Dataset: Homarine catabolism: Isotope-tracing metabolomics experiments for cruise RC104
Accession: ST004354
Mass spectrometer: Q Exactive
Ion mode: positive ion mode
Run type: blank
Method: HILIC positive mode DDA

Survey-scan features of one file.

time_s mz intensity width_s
1400 130.1590 9.0e3 18
1400 256.9755 8.4e3 11
1400 181.9942 7.3e3 17
1402 145.0276 3.2e4 57
1402 183.0781 2.9e4 40
1402 496.9169 2.9e4 49
1402 502.9142 1.7e4 47
1402 123.0149 1.4e4 89
1402 111.5410 1.2e4 22
1402 143.1542 1.0e4 117
1402 253.9520 1.0e4 42
1402 473.9009 8.6e3 19
1403 259.0203 1.5e4 65
1403 344.9549 1.3e4 65
1403 226.0529 1.2e4 56
1403 185.0576 1.1e4 36
1403 145.0187 1.1e4 38
1403 137.0559 1.1e4 92
1403 261.9718 7.2e3 12
1403 262.0493 6.6e3 12
1404 271.0078 2.8e4 138
1404 125.0709 2.8e4 236
1404 165.0508 1.6e4 64
1404 648.8841 9.7e3 60
1404 225.0371 9.1e3 19
1404 89.0602 8.8e3 33
1406 222.0572 2.8e4 75
1406 186.0358 2.5e4 54
1406 156.1495 2.3e4 204
1406 320.1090 2.0e4 90
1406 183.0349 1.5e4 49
1406 497.9180 1.5e4 71
1406 199.1692 1.4e4 98
1406 188.9232 1.4e4 56
1406 115.0601 1.3e4 51
1406 101.0382 1.1e4 34
1406 180.9974 1.1e4 17
1406 228.2320 1.0e4 33
1406 98.9891 1.0e4 29
1406 224.0548 8.8e3 6
1406 60.0644 8.1e3 18
1406 80.9803 6.8e3 10
1407 345.9414 2.1e4 60
1407 185.0258 2.0e4 60
1407 200.0341 1.3e4 83
1407 330.9751 1.2e4 10
1407 240.0139 1.2e4 24
1407 300.9652 1.1e4 52
1407 390.9393 8.6e3 13
1409 94.5440 2.8e4 46
1409 145.9342 2.7e4 75
1409 334.0892 2.4e4 84
1409 114.1046 1.7e4 140
1409 74.0331 1.4e4 15
1409 286.9852 1.2e4 27
1409 177.0545 1.2e4 19
1409 416.9775 1.1e4 74
1409 119.9948 8.0e3 6
1409 269.9736 7.9e3 7
1409 255.9622 7.7e3 15
1409 475.9338 7.2e3 11
1409 121.0189 7.0e3 11
1409 112.0875 5.8e3 12
1410 117.9813 1.5e4 56
1410 242.9955 1.3e4 25
1410 126.0204 1.3e4 65
1410 315.0032 1.1e4 121
1410 97.0400 1.0e4 21
1410 132.1019 9.4e3 22
1410 175.9809 9.3e3 15
1410 161.0131 8.7e3 25
1412 141.0049 2.8e4 42
1412 398.9670 2.1e4 57
1412 103.5512 1.4e4 46
1412 127.0172 1.2e4 40
1412 165.0120 9.6e3 32
1412 279.0010 8.7e3 14
1412 117.0054 8.4e3 9
1412 206.1022 6.6e3 14
1413 203.9932 3.1e4 71
1413 99.9709 2.7e4 60
1413 99.9877 1.7e4 78
1413 127.0728 1.7e4 56
1413 214.9711 1.3e4 28
1413 319.1153 8.3e3 11
1413 198.9874 8.2e3 10
1413 141.0063 7.2e3 9
1413 109.1014 6.5e3 8
1414 161.0406 2.0e4 60
1414 134.9634 1.5e4 50
1414 257.9618 1.4e4 40
1414 245.0196 1.1e4 90
1414 217.9819 9.1e3 8
1414 110.0602 6.8e3 13
1415 331.0104 1.7e4 52
1415 329.9638 1.6e4 67
1415 117.0511 1.5e4 48
1415 665.8574 1.1e4 11
1415 543.9405 1.0e4 11
1415 234.1150 1.0e4 15
1415 133.9666 1.0e4 51
1415 256.9754 9.3e3 15
1417 142.0036 1.8e4 25
1417 89.0795 1.8e4 69
1417 218.0026 1.3e4 27
1417 226.0239 1.1e4 71
1417 309.9535 8.8e3 27
1417 228.1049 8.1e3 14
1417 92.5415 7.9e3 16
1418 184.0749 2.5e4 87
1418 198.0116 1.8e4 26
1418 203.0064 1.4e4 59
1418 137.0500 1.1e4 24
1418 339.2636 6.7e3 7
1420 201.0012 1.0e4 9
1420 193.1334 7.9e3 10
1420 123.6848 7.5e3 38
1421 289.9839 2.1e4 49
1421 201.0205 1.7e4 50
1421 178.0228 1.4e4 57
1421 123.0658 1.3e4 23
1421 106.0378 1.3e4 39
1421 152.0359 1.1e4 27
1421 330.9751 9.2e3 11
1421 186.0541 8.8e3 19
1422 114.9555 3.4e4 58
1422 134.9988 3.1e4 30
1422 236.0738 2.9e4 64
1422 214.9018 1.7e4 42
1422 178.0139 1.6e4 68
1422 135.1015 1.3e4 53
1422 223.0963 1.3e4 21
1422 116.9885 1.0e4 27
1422 524.8964 8.7e3 8
1424 92.0372 2.7e4 13
1424 95.0476 2.2e4 57
1424 255.9620 9.1e3 12
1424 123.0998 8.8e3 8
1424 241.0222 8.3e3 8
1425 131.0815 1.9e4 63
1425 214.9711 1.4e4 16
1425 305.9613 1.4e4 48
1425 148.9433 7.9e3 13
1425 97.0079 7.8e3 13
1426 104.9081 3.3e4 76
1426 123.3941 1.5e4 16
1426 390.9392 1.5e4 12
1426 150.9763 1.4e4 51
1426 233.1223 1.2e4 19
1426 304.9366 1.2e4 23
1426 96.0240 9.2e3 35
1426 153.0505 8.1e3 20
1426 123.7083 6.9e3 8
1428 214.9018 1.8e4 8
1428 177.0261 1.4e4 57
1429 307.9559 2.1e4 22
1429 319.1143 1.3e4 13
1429 111.5410 1.3e4 21
1429 197.9719 1.2e4 41
1429 252.9304 1.1e4 8
1429 198.9873 8.5e3 8
1429 98.0604 7.8e3 20
1430 77.0392 3.2e4 24
1430 237.9538 1.4e4 11
1430 241.1543 1.1e4 31
1430 224.9871 1.1e4 50
1430 100.0401 1.0e4 42
1432 236.9531 3.2e4 15
1432 239.9639 2.8e4 38
1432 144.0517 2.7e4 71
1432 238.9505 1.7e4 14
1432 229.0720 1.5e4 53
1432 199.9959 1.4e4 37
1432 232.1156 1.2e4 23
1433 202.9212 3.4e4 5
1433 144.0308 3.0e4 59
1433 172.9583 1.8e4 40
1433 102.0133 1.8e4 26
1433 221.9202 1.1e4 16
1433 137.0559 8.4e3 12
1434 302.9247 2.8e4 12
1434 131.1178 2.4e4 60
1434 114.0664 1.9e4 19
1434 92.0431 1.3e4 10
1434 328.9038 1.3e4 7
1436 368.8965 2.6e4 11
1436 101.0349 1.5e4 23
1436 283.9537 1.5e4 20
1436 223.0208 1.4e4 14
1436 223.9531 1.2e4 12
1436 181.9941 1.2e4 21
1436 264.9091 1.1e4 16
1436 199.0081 1.1e4 12
1436 278.9098 9.7e3 14
1436 74.9759 6.8e3 14
1437 77.0392 3.4e4 7
1437 198.0071 2.1e4 21
1437 83.0177 2.0e4 20
1437 311.9658 2.0e4 23
1437 232.1127 1.5e4 27
1437 71.0691 1.4e4 68
1437 436.8449 1.3e4 9
1437 183.0806 1.2e4 96
1437 233.1229 9.9e3 13
1437 77.0089 9.4e3 16
1440 196.9732 2.2e4 24
1440 220.9898 1.8e4 19
1440 124.0106 1.7e4 7
1440 417.8710 1.7e4 6
1440 214.0311 1.1e4 49
1440 60.0644 1.1e4 11
1441 128.1182 2.5e4 8
1441 109.0763 2.3e4 8
1441 220.9526 1.7e4 16
1441 418.8677 1.6e4 8
1441 217.1067 1.4e4 36
1441 180.9974 1.3e4 23
1442 289.9580 2.3e4 23
1442 142.9962 2.2e4 24
1442 81.5211 2.0e4 11
1442 116.0707 1.9e4 46
1442 100.0509 1.8e4 24
1442 302.8686 9.5e3 12
1444 105.0450 2.5e4 26
1444 104.0494 2.5e4 13
1444 116.0820 2.5e4 11
1444 89.0714 2.1e4 40
1444 180.9895 2.0e4 12
1444 477.8330 1.9e4 6
1444 245.9683 1.7e4 20
1444 289.9247 1.5e4 17
1444 102.0665 1.2e4 42
1445 304.2479 3.4e4 25
1445 142.0143 2.4e4 18
1445 234.0767 2.3e4 13
1445 234.1151 1.7e4 16
1445 230.0843 1.2e4 56
1446 163.9962 3.4e4 25
1446 141.9960 3.4e4 19
1446 548.8137 2.0e4 13
1446 316.0437 1.9e4 16
1446 136.0215 1.8e4 32
1446 175.0535 1.7e4 30
1446 224.9499 1.6e4 19
1448 376.8776 3.4e4 29
1448 261.9458 3.0e4 25
1448 588.8059 1.8e4 11
1449 179.0102 3.3e4 28
1449 276.1955 2.5e4 8
1449 111.0555 2.3e4 45
1449 352.8958 2.2e4 14
1450 654.8151 2.2e4 7
1450 142.0054 1.5e4 13
1450 88.1125 1.2e4 21
1451 141.1385 3.2e4 38
1451 170.0269 2.6e4 34
1452 300.9042 2.8e4 24
1452 102.5358 2.8e4 27
1452 273.1264 2.6e4 10
1452 526.8315 1.6e4 17
1453 310.9059 3.6e4 19
1453 110.0715 3.0e4 69
1453 164.9619 2.9e4 22
1453 808.7908 2.0e4 9
1454 391.8654 2.8e4 20
1454 351.8991 2.3e4 22
1454 123.9856 2.2e4 12
1455 206.9432 2.7e4 21
1455 348.8780 2.7e4 6
1455 86.0799 2.6e4 45
1456 742.7436 3.4e4 8
1456 317.0776 3.2e4 19
1457 245.9271 3.3e4 12
1457 612.8315 3.0e4 8
1457 107.0705 2.6e4 18
1457 231.9471 1.8e4 10
1458 227.9703 3.6e4 21
1458 206.9145 3.4e4 12
1458 142.0974 3.3e4 12
1458 246.9111 3.3e4 17
1458 129.0577 3.0e4 12
1458 227.9398 2.9e4 19
1458 127.0867 2.9e4 16
1458 89.0714 2.5e4 6
1459 290.8838 1.9e4 10
1460 393.8638 3.6e4 9
1460 142.0038 3.4e4 20
1460 269.9420 2.6e4 13
1460 92.0368 2.6e4 9
1461 80.9484 3.5e4 10
1461 117.0660 3.4e4 18
1461 571.8100 3.3e4 13
1462 480.8474 3.3e4 17
1462 335.9136 3.3e4 14
1462 648.8113 2.4e4 8
1462 67.0423 2.1e4 9
1463 128.8494 3.5e4 13
1464 214.9394 3.0e4 8
1464 541.8132 2.6e4 13
1465 79.0184 3.5e4 9
1465 392.8550 3.5e4 35
1465 123.7093 3.5e4 14
1465 420.8799 2.9e4 4
1465 112.0620 2.9e4 23
1466 93.0218 2.9e4 52
1466 162.9994 3.6e4 7
1466 561.8242 2.7e4 7
1473 505.8381 3.1e4 8
1474 114.0664 3.1e4 10
1476 62.9917 3.4e4 7
1476 65.0136 3.0e4 12
1479 62.9733 3.4e4 7
1483 250.0506 3.5e4 11
